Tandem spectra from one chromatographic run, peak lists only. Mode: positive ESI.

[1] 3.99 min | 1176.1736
495.0190: 999
597.0519: 279
453.0081: 167
303.0121: 136
471.0184: 72
477.0109: 59
449.0129: 56
469.0344: 54
195.0290: 49
439.0272: 38
579.0365: 36
1153.6909: 35
449.8655: 34
412.7207: 34
134.0364: 32

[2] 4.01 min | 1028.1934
277.0341: 999
153.0182: 643
303.0134: 317
127.0392: 81
109.0288: 50
315.0727: 47
297.0616: 47
321.0235: 35
617.0784: 34
259.0237: 28
171.0289: 24
385.0569: 24
81.0340: 21
747.0990: 15
465.0651: 13
279.0474: 12
357.0601: 12
275.0193: 12
738.0359: 12
937.0969: 12
429.0495: 11
673.1431: 10

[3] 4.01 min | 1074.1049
495.0191: 999
469.0397: 789
399.0345: 317
439.0292: 260
425.0138: 241
535.0481: 179
455.0254: 120
505.0392: 111
451.0327: 108
303.0128: 106
437.0144: 102
517.0414: 81
615.0598: 78
277.0347: 75
493.0398: 74
597.0480: 62
276.0256: 55
195.0291: 53
523.0501: 49
553.0605: 47
507.0547: 45
1057.0834: 43

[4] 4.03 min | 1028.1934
277.0342: 999
153.0182: 594
303.0133: 350
127.0389: 75
315.0712: 41
617.0777: 37
109.0291: 32
297.0612: 28
321.0247: 25
385.0561: 22
99.0449: 18
937.0905: 18
673.1423: 17
259.0244: 16
81.0344: 16
411.0345: 16
429.0471: 14
255.0506: 13
171.0291: 13
928.3531: 11
317.0294: 11
85.0295: 10

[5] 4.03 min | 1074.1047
495.0194: 999
469.0401: 755
399.0340: 364
439.0301: 226
425.0129: 213
451.0292: 174
455.0243: 135
535.0471: 126
517.0367: 117
505.0405: 112
303.0134: 101
437.0137: 88
493.0374: 78
633.0682: 72
453.0079: 69
276.0258: 61
277.0332: 60
615.0614: 54
523.0479: 53
195.0289: 45
1057.0774: 45
467.0213: 44

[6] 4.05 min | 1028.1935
277.0340: 999
153.0181: 611
303.0132: 325
127.0390: 87
109.0286: 44
315.0711: 38
297.0600: 34
617.0784: 28
321.0235: 26
937.1005: 25
385.0553: 22
259.0223: 20
99.0447: 20
279.0501: 18
275.0192: 17
465.0662: 16
81.0342: 16
635.0851: 15
383.0422: 15
357.0608: 14
747.1006: 13
411.0337: 12

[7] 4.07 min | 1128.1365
303.0135: 999
941.0851: 595
277.0334: 433
477.0281: 384
221.0078: 329
447.0562: 138
127.0392: 126
459.0180: 117
193.0139: 72
449.0290: 72
239.0199: 58
290.7295: 58
109.0290: 55
383.0673: 54
81.0340: 52
184.8960: 49

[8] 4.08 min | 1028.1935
277.0341: 999
153.0182: 633
303.0132: 342
127.0389: 84
315.0739: 47
109.0291: 43
297.0614: 36
617.0796: 35
259.0241: 32
321.0242: 30
81.0343: 30
385.0539: 21
279.0514: 18
447.0569: 16
411.0382: 16
171.0292: 15
465.0650: 14
99.0444: 14
444.5029: 13
971.9783: 13
275.0195: 12
225.8369: 12

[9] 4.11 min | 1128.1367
303.0131: 999
277.0337: 489
941.0920: 462
221.0075: 415
477.0298: 373
447.0585: 142
459.0185: 142
193.0141: 99
127.0391: 85
631.7596: 75
492.5510: 74
198.9875: 62
81.0347: 61

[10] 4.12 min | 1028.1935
277.0340: 999
153.0181: 586
303.0133: 311
127.0393: 72
297.0605: 47
109.0287: 46
385.0531: 35
617.0781: 29
937.0929: 24
315.0726: 22
383.2841: 20
465.0725: 20
81.0341: 19
457.1813: 19
114.0358: 18

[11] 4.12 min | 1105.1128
453.0078: 999
454.0112: 813
455.0154: 714
495.0177: 463
496.0230: 451
469.0381: 353
456.0202: 340
470.0457: 315
1088.0817: 291
427.0275: 267
471.0478: 236
497.0279: 229
439.0257: 227
428.0334: 212
438.0179: 173
498.0276: 169
440.0302: 162
506.0428: 150
517.0395: 148
457.0317: 142
535.0484: 134
437.0138: 134

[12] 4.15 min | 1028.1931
277.0341: 999
153.0181: 581
303.0134: 328
127.0387: 87
315.0701: 63
109.0287: 40
297.0585: 33
81.0341: 29
617.0782: 29
259.0226: 24
275.0197: 22
321.0244: 19
261.0412: 18
429.0485: 18
722.6043: 16
364.1843: 15
192.8591: 15
295.0288: 13

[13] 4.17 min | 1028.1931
277.0341: 999
153.0182: 620
303.0132: 301
127.0390: 96
315.0729: 44
109.0284: 41
321.0238: 33
617.0761: 31
297.0610: 28
385.0554: 25
673.1370: 22
259.0244: 22
171.0289: 21
81.0341: 21
937.0888: 20
411.0346: 16
465.0680: 14
255.0492: 13
275.0192: 12
183.1021: 12
99.0442: 11
526.5692: 11

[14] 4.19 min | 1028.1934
277.0341: 999
153.0181: 611
303.0134: 327
127.0389: 77
297.0609: 47
109.0288: 41
617.0760: 41
315.0710: 41
321.0250: 31
259.0237: 25
385.0541: 24
81.0340: 24
937.0913: 23
171.0285: 21
275.0185: 18
279.0501: 18
411.0326: 14
673.1347: 13
429.0406: 12
1017.7232: 12
99.0446: 11
660.4202: 11

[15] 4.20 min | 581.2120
351.0957: 999
333.0858: 434
479.1464: 233
461.1367: 107
581.2111: 93
369.1080: 88
337.3172: 66
323.1021: 64
305.0912: 54
203.0217: 46
185.0144: 41
138.1362: 40
171.9714: 38

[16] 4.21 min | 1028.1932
277.0341: 999
153.0182: 636
303.0136: 342
127.0389: 86
109.0284: 45
297.0599: 44
315.0702: 37
617.0771: 33
81.0339: 32
321.0249: 28
385.0538: 26
259.0245: 19
937.0941: 16
747.1420: 15
171.0282: 15
635.0792: 15
279.0486: 14
275.0183: 13
411.0369: 13
345.0228: 13
377.0830: 13
993.1670: 12

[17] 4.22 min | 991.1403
439.0287: 999
277.0336: 706
505.0387: 676
517.0395: 668
495.0179: 660
303.0134: 652
535.0495: 563
469.0379: 474
455.0221: 335
437.0118: 298
493.0436: 282
451.0304: 231
489.0446: 161
421.0186: 144
507.0540: 118
615.0593: 116
553.0560: 109
195.0291: 107
447.0364: 91
808.0041: 88
276.0276: 86
471.0349: 83

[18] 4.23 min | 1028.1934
277.0341: 999
153.0182: 633
303.0134: 301
127.0390: 102
315.0713: 57
259.0239: 37
81.0340: 35
297.0605: 33
109.0288: 33
617.0743: 28
321.0223: 22
385.0573: 20
937.0905: 19
411.0334: 18
747.2914: 18
345.0236: 15
171.0283: 15
465.0653: 14
429.0484: 14
673.1381: 13
97.0292: 13
357.0595: 12

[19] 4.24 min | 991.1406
439.0294: 999
505.0396: 708
495.0193: 662
277.0340: 604
517.0393: 587
469.0399: 574
535.0494: 558
303.0135: 553
437.0125: 367
455.0224: 320
493.0372: 299
489.0456: 209
451.0276: 183
276.0261: 119
421.0192: 115
463.0272: 115
597.0505: 108
615.0627: 97
195.0279: 92
487.0333: 89
447.0316: 80
507.0540: 76

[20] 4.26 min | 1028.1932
277.0339: 999
153.0181: 639
303.0130: 315
127.0391: 86
109.0286: 43
297.0610: 39
617.0788: 37
315.0716: 33
81.0341: 30
321.0241: 29
259.0237: 24
937.0831: 22
275.0186: 22
385.0541: 21
171.0290: 18
411.0333: 17
99.0443: 16
673.1333: 15
635.0813: 12
357.0587: 12

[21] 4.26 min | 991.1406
439.0289: 999
495.0183: 756
505.0397: 659
517.0400: 635
277.0342: 557
535.0496: 541
303.0131: 512
469.0406: 455
437.0131: 302
455.0248: 286
493.0386: 247
451.0309: 234
489.0440: 194
421.0170: 115
463.0299: 113
523.0506: 90
615.0564: 89
499.0287: 79
597.0495: 78
472.0245: 75
276.0259: 71
471.0361: 70

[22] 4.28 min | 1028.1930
277.0340: 999
153.0181: 604
303.0132: 316
127.0390: 85
109.0287: 45
315.0718: 39
297.0605: 36
617.0764: 35
259.0232: 30
321.0239: 27
385.0548: 25
81.0340: 22
171.0287: 19
937.0903: 18
275.0173: 15
411.0350: 15
279.0500: 13
357.0616: 13
673.1442: 12
99.0445: 12
429.0464: 12
276.0260: 12

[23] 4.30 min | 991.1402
439.0292: 999
495.0190: 870
277.0340: 765
505.0405: 751
517.0391: 660
535.0510: 636
303.0135: 587
469.0412: 524
437.0122: 445
455.0230: 358
451.0298: 324
493.0411: 265
276.0276: 187
489.0444: 163
421.0178: 162
467.0235: 147
597.0476: 110
461.0489: 110
553.0621: 110
507.0530: 108
475.0323: 106
195.0292: 100

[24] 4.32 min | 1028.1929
277.0340: 999
153.0181: 593
303.0132: 345
127.0388: 89
617.0804: 39
321.0234: 38
109.0286: 34
297.0596: 30
385.0562: 28
937.0913: 27
315.0713: 24
411.0377: 22
713.4001: 21
590.8344: 16
81.0341: 16
564.5311: 15
287.0201: 15
259.0231: 15
638.5225: 14

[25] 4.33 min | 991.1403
439.0294: 999
505.0391: 767
277.0341: 704
495.0193: 688
535.0513: 595
469.0392: 591
303.0138: 587
517.0396: 539
437.0139: 364
455.0233: 355
493.0380: 305
451.0278: 214
489.0427: 213
421.0190: 159
276.0262: 157
523.0505: 127
597.0477: 118
507.0559: 110
615.0613: 107
463.0293: 100
461.0522: 96
447.0350: 90

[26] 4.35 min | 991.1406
439.0287: 999
505.0400: 761
277.0344: 735
495.0198: 708
517.0398: 700
303.0133: 564
535.0512: 559
469.0403: 520
437.0132: 346
455.0237: 322
493.0414: 263
451.0304: 258
489.0432: 254
421.0199: 191
276.0260: 144
615.0587: 120
475.0307: 113
523.0503: 106
597.0501: 105
463.0301: 103
447.0335: 101
471.0328: 88

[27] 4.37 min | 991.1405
439.0288: 999
495.0189: 734
505.0393: 710
277.0341: 676
517.0407: 664
535.0519: 654
303.0134: 556
469.0414: 484
437.0131: 380
455.0233: 316
451.0296: 289
489.0440: 229
493.0400: 205
421.0179: 174
463.0290: 131
475.0299: 120
276.0258: 105
597.0511: 103
471.0311: 101
459.0327: 87
507.0544: 79
447.0324: 78

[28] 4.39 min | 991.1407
439.0292: 999
495.0190: 725
277.0337: 657
517.0399: 595
505.0400: 591
535.0498: 574
303.0138: 496
469.0401: 479
437.0126: 316
493.0427: 260
455.0232: 226
451.0278: 199
276.0268: 188
489.0448: 180
421.0179: 142
615.0651: 94
597.0563: 89
443.0388: 83
523.0502: 82
633.0755: 79
467.0257: 78
275.0175: 73

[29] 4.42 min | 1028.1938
277.0341: 999
153.0181: 593
303.0132: 353
127.0393: 75
109.0287: 48
259.0245: 46
315.0730: 43
617.0749: 37
82.8772: 36
417.3933: 29
183.0990: 26
163.8986: 23
75.9293: 22

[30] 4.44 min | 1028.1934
277.0340: 999
153.0181: 643
303.0132: 325
127.0390: 91
109.0287: 49
315.0724: 37
617.0721: 35
297.0599: 31
259.0237: 30
321.0226: 26
411.0346: 23
81.0340: 23
429.0474: 22
937.0949: 21
171.0284: 18
673.1352: 15
97.0286: 15
99.0445: 13
385.0530: 13
465.0652: 12
367.0437: 12
275.0173: 12

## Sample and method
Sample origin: Quercus suber
Instrument: Orbitrap Fusion
Study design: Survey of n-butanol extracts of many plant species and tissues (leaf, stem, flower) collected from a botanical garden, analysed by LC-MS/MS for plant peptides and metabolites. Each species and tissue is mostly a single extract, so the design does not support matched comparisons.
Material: leaf
Setting: botanical garden, adult live plants
Data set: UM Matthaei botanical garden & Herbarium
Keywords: Plant peptides
